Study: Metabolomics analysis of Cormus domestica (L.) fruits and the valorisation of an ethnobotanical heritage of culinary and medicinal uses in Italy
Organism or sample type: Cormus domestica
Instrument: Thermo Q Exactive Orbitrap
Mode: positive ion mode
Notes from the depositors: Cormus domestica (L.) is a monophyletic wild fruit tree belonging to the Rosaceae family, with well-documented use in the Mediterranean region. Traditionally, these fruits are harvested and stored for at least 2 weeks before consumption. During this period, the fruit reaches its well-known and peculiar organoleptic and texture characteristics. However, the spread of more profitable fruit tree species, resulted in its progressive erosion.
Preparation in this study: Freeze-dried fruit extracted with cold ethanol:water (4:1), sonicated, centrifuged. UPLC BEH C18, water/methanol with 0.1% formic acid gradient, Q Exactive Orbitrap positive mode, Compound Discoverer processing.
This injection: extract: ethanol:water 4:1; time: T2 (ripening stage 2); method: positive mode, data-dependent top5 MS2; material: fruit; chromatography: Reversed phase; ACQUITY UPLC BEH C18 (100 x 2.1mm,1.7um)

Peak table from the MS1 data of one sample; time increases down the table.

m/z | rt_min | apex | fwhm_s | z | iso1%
196.0814 | 0.55 | 1.4e6 | 10 | - | -
146.0447 | 0.55 | 1.3e6 | 5 | - | -
149.0806 | 0.55 | 1.1e6 | 3 | - | -
307.0787 | 0.55 | 1.1e6 | 6 | - | -
125.0232 | 0.56 | 7.3e6 | 17 | - | -
321.0790 | 0.56 | 5.0e6 | 5 | - | -
330.1391 | 0.56 | 4.0e6 | 5 | - | -
191.0547 | 0.56 | 3.1e6 | 11 | - | -
316.1235 | 0.56 | 2.3e6 | 4 | - | -
256.1388 | 0.56 | 1.9e6 | 4 | - | -
323.0972 | 0.56 | 1.6e6 | 7 | - | -
256.1025 | 0.56 | 1.6e6 | 3 | - | -
95.0490 | 0.56 | 1.5e6 | 7 | - | -
344.1549 | 0.56 | 1.5e6 | 3 | - | -
395.0793 | 0.56 | 1.2e6 | 12 | - | -
296.0974 | 0.56 | 1.0e6 | 7 | - | -
88.0755 | 0.56 | 1.0e6 | 6 | - | -
328.1600 | 0.56 | 9.2e5 | 5 | - | -
481.1160 | 0.56 | 9.0e5 | 7 | - | -
335.0945 | 0.57 | 3.6e6 | 5 | - | -
135.0286 | 0.57 | 3.5e6 | 5 | - | -
152.0550 | 0.57 | 3.1e6 | 4 | - | -
141.0180 | 0.57 | 2.6e6 | 14 | - | -
71.0126 | 0.57 | 1.9e6 | 8 | - | -
117.0227 | 0.57 | 1.8e6 | 6 | - | -
245.1282 | 0.57 | 1.7e6 | 10 | - | -
172.9845 | 0.57 | 1.6e6 | 5 | - | -
117.0180 | 0.57 | 1.4e6 | 5 | - | -
253.0915 | 0.57 | 1.4e6 | 16 | - | -
340.1234 | 0.57 | 1.3e6 | 3 | - | -
127.0454 | 0.57 | 1.2e6 | 8 | - | -
103.0752 | 0.57 | 1.0e6 | 7 | - | -
183.0696 | 0.57 | 1.0e6 | 7 | - | -
197.1283 | 0.57 | 9.7e5 | 347 | - | -
162.0395 | 0.57 | 9.6e5 | 4 | - | -
226.0916 | 0.57 | 8.9e5 | 7 | - | -
99.0074 | 0.57 | 8.5e5 | 3 | - | -
174.1122 | 0.59 | 6.1e6 | 14 | - | -
305.0861 | 0.59 | 5.5e6 | 8 | - | -
268.1388 | 0.59 | 4.4e6 | 5 | - | -
240.1074 | 0.59 | 3.5e6 | 8 | - | -
492.1917 | 0.59 | 3.1e6 | 6 | - | -
219.0839 | 0.59 | 2.7e6 | 5 | - | -
240.1438 | 0.59 | 2.6e6 | 5 | - | -
411.1470 | 0.59 | 2.6e6 | 7 | - | -
123.0551 | 0.59 | 2.5e6 | 13 | - | -
321.9615 | 0.59 | 2.4e6 | 4 | - | -
287.0753 | 0.59 | 2.3e6 | 9 | - | -
176.1279 | 0.59 | 2.1e6 | 15 | - | -
662.2131 | 0.59 | 1.6e6 | 5 | - | -
231.0473 | 0.59 | 1.5e6 | 8 | - | -
170.0420 | 0.59 | 1.5e6 | 3 | - | -
293.0082 | 0.59 | 1.4e6 | 3 | - | -
300.1286 | 0.59 | 1.3e6 | 5 | - | -
368.0030 | 0.59 | 1.3e6 | 4 | - | -
340.1600 | 0.59 | 1.1e6 | 7 | - | -
667.1682 | 0.59 | 1.0e6 | 4 | - | -
379.9666 | 0.59 | 9.8e5 | 4 | - | -
231.0944 | 0.59 | 8.8e5 | 22 | - | -
369.0114 | 0.59 | 8.8e5 | 3 | - | -
277.9715 | 0.59 | 8.7e5 | 3 | - | -
114.0265 | 0.59 | 8.3e5 | 9 | - | -
107.0701 | 0.60 | 5.1e6 | 8 | - | -
238.1282 | 0.60 | 3.8e6 | 5 | - | -
155.0337 | 0.60 | 3.1e6 | 12 | - | -
326.1807 | 0.60 | 3.0e6 | 8 | - | -
409.1312 | 0.60 | 2.7e6 | 6 | - | -
270.1545 | 0.60 | 1.7e6 | 10 | - | -
152.0471 | 0.60 | 1.6e6 | 17 | - | -
119.0337 | 0.60 | 1.6e6 | 15 | - | -
115.0500 | 0.60 | 1.4e6 | 7 | - | -
283.2631 | 0.60 | 1.1e6 | 151 | - | -
314.1805 | 0.60 | 1.0e6 | 7 | - | -
130.0578 | 0.61 | 4.7e6 | 12 | - | -
85.0318 | 0.61 | 9.0e5 | 5 | - | -
286.1494 | 0.61 | 7.7e5 | 5 | - | -
173.0417 | 0.63 | 1.4e6 | 24 | - | -
426.0087 | 0.63 | 1.1e6 | 11 | - | -
372.1133 | 0.63 | 1.1e6 | 7 | - | -
216.1229 | 0.63 | 9.2e5 | 11 | - | -
307.0954 | 0.63 | 8.6e5 | 4 | - | -
342.1755 | 0.63 | 7.0e5 | 9 | - | -
201.0365 | 0.64 | 2.1e6 | 16 | - | -
377.0687 | 0.64 | 1.8e6 | 7 | - | -
221.1211 | 0.64 | 8.5e5 | 6 | - | -
161.0119 | 0.65 | 2.5e6 | 5 | - | -
176.9843 | 0.65 | 2.2e6 | 5 | - | -
184.9784 | 0.65 | 1.3e6 | 4 | - | -
123.0472 | 0.66 | 4.6e6 | 11 | - | -
105.0367 | 0.66 | 9.9e5 | 9 | - | -
145.0294 | 0.66 | 7.9e5 | 5 | - | -
189.0391 | 0.66 | 7.3e5 | 14 | - | -
222.0605 | 0.68 | 7.5e6 | 5 | 1 | 11
169.0130 | 0.68 | 2.2e6 | 5 | - | -
150.0580 | 0.68 | 1.7e6 | 10 | - | -
256.0787 | 0.68 | 1.0e6 | 4 | - | -
225.0966 | 0.68 | 1.0e6 | 14 | - | -
187.0235 | 0.68 | 9.1e5 | 5 | - | -
242.9899 | 0.68 | 9.0e5 | 3 | - | -
290.1232 | 0.68 | 7.1e5 | 5 | - | -
206.0258 | 0.68 | 6.9e5 | 6 | - | -
230.9899 | 0.69 | 5.3e6 | 11 | - | -
455.0478 | 0.69 | 1.7e6 | 6 | - | -
303.0683 | 0.69 | 1.3e6 | 12 | - | -
310.0731 | 0.69 | 1.0e6 | 7 | - | -
145.0554 | 0.69 | 8.2e5 | 5 | - | -
231.0960 | 0.69 | 7.6e5 | 22 | - | -
156.1017 | 0.69 | 7.5e5 | 10 | - | -
423.1105 | 0.70 | 7.4e6 | 5 | 1 | 14
111.0075 | 0.70 | 7.1e6 | 7 | - | -
157.0131 | 0.70 | 6.2e6 | 7 | - | -
407.0429 | 0.70 | 4.5e6 | 5 | 1 | 15
191.0912 | 0.70 | 4.3e6 | 22 | - | -
241.1544 | 0.70 | 4.2e6 | 19 | 1 | 12
238.0918 | 0.70 | 3.4e6 | 5 | - | -
164.0539 | 0.70 | 2.3e6 | 10 | - | -
410.0501 | 0.70 | 2.0e6 | 6 | - | -
437.9723 | 0.70 | 1.9e6 | 5 | - | -
454.0399 | 0.70 | 1.6e6 | 7 | - | -
220.0412 | 0.70 | 1.6e6 | 6 | - | -
349.1103 | 0.70 | 1.5e6 | 17 | - | -
316.0550 | 0.70 | 1.4e6 | 5 | - | -
324.0887 | 0.70 | 1.1e6 | 6 | - | -
409.0190 | 0.70 | 9.8e5 | 6 | - | -
256.1288 | 0.70 | 9.4e5 | 6 | - | -
445.0451 | 0.70 | 8.6e5 | 5 | - | -
463.0424 | 0.70 | 8.6e5 | 6 | - | -
457.0481 | 0.70 | 7.9e5 | 6 | - | -
462.0424 | 0.70 | 7.9e5 | 5 | - | -
212.0075 | 0.70 | 7.8e5 | 4 | - | -
222.1124 | 0.70 | 7.2e5 | 23 | - | -
219.0496 | 0.70 | 6.9e5 | 7 | - | -
144.0475 | 0.70 | 6.8e5 | 9 | - | -
319.0998 | 0.71 | 7.4e6 | 7 | 1 | 12
273.0215 | 0.71 | 5.8e6 | 5 | 1 | 8
268.0661 | 0.71 | 2.7e6 | 7 | - | -
228.0839 | 0.71 | 2.2e6 | 7 | - | -
176.0551 | 0.71 | 1.7e6 | 12 | - | -
302.0868 | 0.71 | 1.5e6 | 6 | - | -
284.1702 | 0.71 | 1.3e6 | 19 | - | -
312.1287 | 0.71 | 1.2e6 | 12 | - | -
116.0527 | 0.71 | 1.1e6 | 11 | - | -
274.0918 | 0.71 | 8.2e5 | 5 | - | -
348.1286 | 0.71 | 7.3e5 | 7 | - | -
121.0394 | 0.71 | 7.1e5 | 5 | - | -
187.0079 | 0.71 | 6.9e5 | 18 | - | -
359.1309 | 0.71 | 6.9e5 | 13 | - | -
314.1443 | 0.73 | 1.8e6 | 9 | - | -
332.1338 | 0.73 | 1.3e6 | 6 | - | -
291.9510 | 0.73 | 1.3e6 | 6 | - | -
338.1807 | 0.74 | 4.1e6 | 28 | 1 | 18
204.1342 | 0.74 | 7.7e5 | 9 | - | -
474.1966 | 0.74 | 6.8e5 | 9 | - | -
157.0469 | 0.75 | 6.2e6 | 10 | 1 | 6
265.0230 | 0.75 | 1.2e6 | 21 | - | -
418.1318 | 0.75 | 7.6e5 | 5 | - | -
390.1368 | 0.77 | 1.4e6 | 9 | - | -
280.9953 | 0.77 | 1.1e6 | 21 | - | -
141.0181 | 0.77 | 1.1e6 | 40 | - | -
255.2317 | 0.77 | 1.0e6 | 143 | - | -
81.0698 | 0.77 | 7.3e5 | 16 | - | -
523.1995 | 0.78 | 1.1e6 | 5 | - | -
308.0189 | 0.78 | 1.1e6 | 19 | - | -
184.9854 | 0.78 | 7.3e5 | 15 | - | -
236.0614 | 0.78 | 6.8e5 | 11 | - | -
141.9585 | 0.79 | 1.8e6 | 16 | - | -
102.9701 | 0.79 | 1.7e6 | 17 | - | -
173.0285 | 0.79 | 1.4e6 | 15 | - | -
309.0268 | 0.79 | 1.2e6 | 23 | - | -
84.9596 | 0.79 | 1.1e6 | 19 | - | -
172.9767 | 0.79 | 8.6e5 | 14 | - | -
159.9689 | 0.79 | 8.5e5 | 16 | - | -
470.1080 | 0.79 | 8.3e5 | 11 | - | -
317.0205 | 0.79 | 8.0e5 | 23 | - | -
113.9636 | 0.79 | 7.7e5 | 16 | - | -
158.9630 | 0.79 | 7.5e5 | 17 | - | -
172.9924 | 0.79 | 6.8e5 | 19 | - | -
139.0752 | 0.81 | 1.3e6 | 16 | - | -
149.9527 | 0.81 | 9.6e5 | 18 | - | -
149.0024 | 0.81 | 9.2e5 | 16 | - | -
140.9523 | 0.81 | 7.9e5 | 22 | - | -
144.9965 | 0.81 | 7.4e5 | 25 | - | -
198.0369 | 0.82 | 9.7e5 | 11 | - | -
393.1364 | 0.83 | 1.5e6 | 19 | - | -
332.1227 | 0.83 | 7.3e5 | 14 | - | -
136.0756 | 0.84 | 2.0e6 | 19 | - | -
228.0752 | 0.84 | 1.3e6 | 16 | - | -
214.0594 | 0.84 | 1.2e6 | 26 | - | -
293.0552 | 0.84 | 1.1e6 | 26 | - | -
297.0579 | 0.84 | 7.8e5 | 9 | - | -
318.1070 | 0.84 | 7.1e5 | 16 | - | -
180.1017 | 0.86 | 2.9e6 | 9 | 1 | 11
138.0912 | 0.86 | 8.2e5 | 9 | - | -
210.0371 | 0.87 | 5.7e6 | 12 | 1 | 9
170.0446 | 0.87 | 4.0e6 | 12 | - | -
142.0497 | 0.87 | 1.9e6 | 13 | - | -
117.0909 | 0.87 | 1.7e6 | 15 | - | -
135.1014 | 0.87 | 1.3e6 | 14 | - | -
127.0450 | 0.87 | 6.7e5 | 12 | - | -
188.0552 | 0.88 | 6.2e6 | 12 | 1 | 9
